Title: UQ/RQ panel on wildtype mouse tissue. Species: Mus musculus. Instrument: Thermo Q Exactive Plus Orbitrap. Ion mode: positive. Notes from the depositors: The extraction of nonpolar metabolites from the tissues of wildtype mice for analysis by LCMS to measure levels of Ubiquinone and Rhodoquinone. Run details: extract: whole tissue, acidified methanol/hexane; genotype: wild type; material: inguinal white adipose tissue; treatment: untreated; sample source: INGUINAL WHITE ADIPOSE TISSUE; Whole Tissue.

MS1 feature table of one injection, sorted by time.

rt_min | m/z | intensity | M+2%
4.22 | 652.5 | 2.3e4 | -
4.22 | 768.6 | 1.7e4 | -
4.22 | 826.6 | 1.4e4 | -
4.23 | 669.5 | 4.8e4 | -
4.23 | 621.5 | 4.4e4 | -
4.23 | 631.5 | 3.3e4 | -
4.23 | 693.5 | 3.2e4 | -
4.23 | 757.5 | 1.9e4 | -
4.23 | 671.5 | 1.8e4 | -
4.23 | 605.0 | 1.5e4 | -
4.23 | 924.7 | 1.5e4 | -
4.23 | 602.5 | 1.2e4 | -
4.24 | 678.0 | 4.7e4 | -
4.24 | 656.5 | 4.7e4 | -
4.24 | 657.5 | 4.0e4 | -
4.24 | 879.3 | 3.9e4 | -
4.24 | 881.3 | 3.4e4 | -
4.24 | 732.6 | 3.3e4 | -
4.24 | 654.5 | 2.2e4 | -
4.24 | 841.7 | 2.1e4 | -
4.24 | 738.6 | 1.9e4 | -
4.24 | 898.7 | 1.7e4 | -
4.24 | 711.6 | 1.3e4 | -
4.24 | 861.6 | 1.2e4 | -
4.25 | 765.1 | 4.5e4 | -
4.25 | 794.1 | 3.9e4 | -
4.25 | 822.6 | 3.6e4 | -
4.25 | 880.6 | 2.8e4 | -
4.25 | 610.5 | 2.4e4 | -
4.25 | 687.5 | 2.3e4 | -
4.25 | 852.1 | 2.0e4 | -
4.25 | 783.6 | 1.6e4 | -
4.25 | 653.6 | 1.6e4 | -
4.25 | 910.2 | 1.0e4 | -
4.27 | 823.1 | 3.5e4 | -
4.27 | 851.6 | 3.4e4 | -
4.27 | 616.5 | 3.0e4 | -
4.27 | 796.6 | 2.8e4 | -
4.27 | 775.6 | 2.3e4 | -
4.27 | 715.6 | 2.2e4 | -
4.27 | 810.6 | 2.0e4 | -
4.27 | 617.5 | 1.9e4 | -
4.27 | 668.5 | 1.8e4 | -
4.27 | 812.6 | 1.6e4 | -
4.27 | 727.6 | 1.6e4 | -
4.27 | 991.7 | 9.5e3 | -
4.27 | 727.1 | 8.9e3 | -
4.28 | 640.5 | 2.8e4 | -
4.28 | 694.6 | 2.5e4 | -
4.28 | 983.6 | 2.4e4 | -
4.28 | 731.6 | 2.3e4 | -
4.28 | 634.0 | 2.3e4 | -
4.28 | 814.6 | 1.9e4 | -
4.28 | 948.7 | 1.6e4 | -
4.28 | 608.5 | 1.4e4 | -
4.28 | 862.6 | 1.1e4 | -
4.28 | 874.8 | 1.1e4 | -
4.29 | 601.5 | 2.9e4 | -
4.29 | 787.6 | 2.5e4 | -
4.29 | 938.7 | 2.3e4 | -
4.29 | 741.6 | 1.7e4 | -
4.29 | 636.5 | 1.5e4 | -
4.29 | 639.5 | 9.0e3 | -
4.30 | 624.5 | 2.7e4 | -
4.30 | 738.6 | 2.1e4 | -
4.30 | 630.5 | 2.1e4 | -
4.31 | 631.5 | 3.7e4 | -
4.31 | 643.5 | 3.0e4 | -
4.31 | 622.5 | 2.1e4 | -
4.31 | 645.5 | 1.5e4 | -
4.31 | 754.6 | 1.4e4 | -
4.32 | 638.6 | 2.8e4 | -
4.32 | 710.5 | 2.0e4 | -
4.32 | 650.6 | 1.9e4 | -
4.32 | 815.6 | 1.8e4 | -
4.32 | 618.5 | 1.6e4 | -
4.32 | 825.6 | 1.5e4 | -
4.33 | 619.4 | 4.6e4 | -
4.33 | 611.4 | 2.0e4 | -
4.33 | 637.6 | 1.3e4 | -
4.34 | 621.4 | 4.5e4 | -
4.34 | 695.4 | 3.7e4 | -
4.34 | 659.5 | 3.4e4 | -
4.34 | 600.5 | 3.1e4 | -
4.34 | 898.8 | 2.6e4 | -
4.34 | 740.5 | 2.5e4 | -
4.34 | 655.4 | 1.3e4 | -
4.34 | 606.5 | 1.1e4 | -
4.34 | 646.7 | 9.4e3 | -
4.35 | 658.5 | 3.4e4 | -
4.35 | 758.6 | 1.9e4 | -
4.35 | 754.6 | 1.3e4 | -
4.36 | 604.5 | 2.9e4 | -
4.36 | 797.2 | 2.5e4 | -
4.36 | 601.5 | 2.3e4 | -
4.36 | 627.5 | 9.7e3 | -
4.37 | 660.5 | 2.4e4 | -
4.37 | 636.6 | 1.7e4 | -
4.37 | 624.6 | 1.5e4 | -
4.37 | 818.6 | 1.4e4 | -
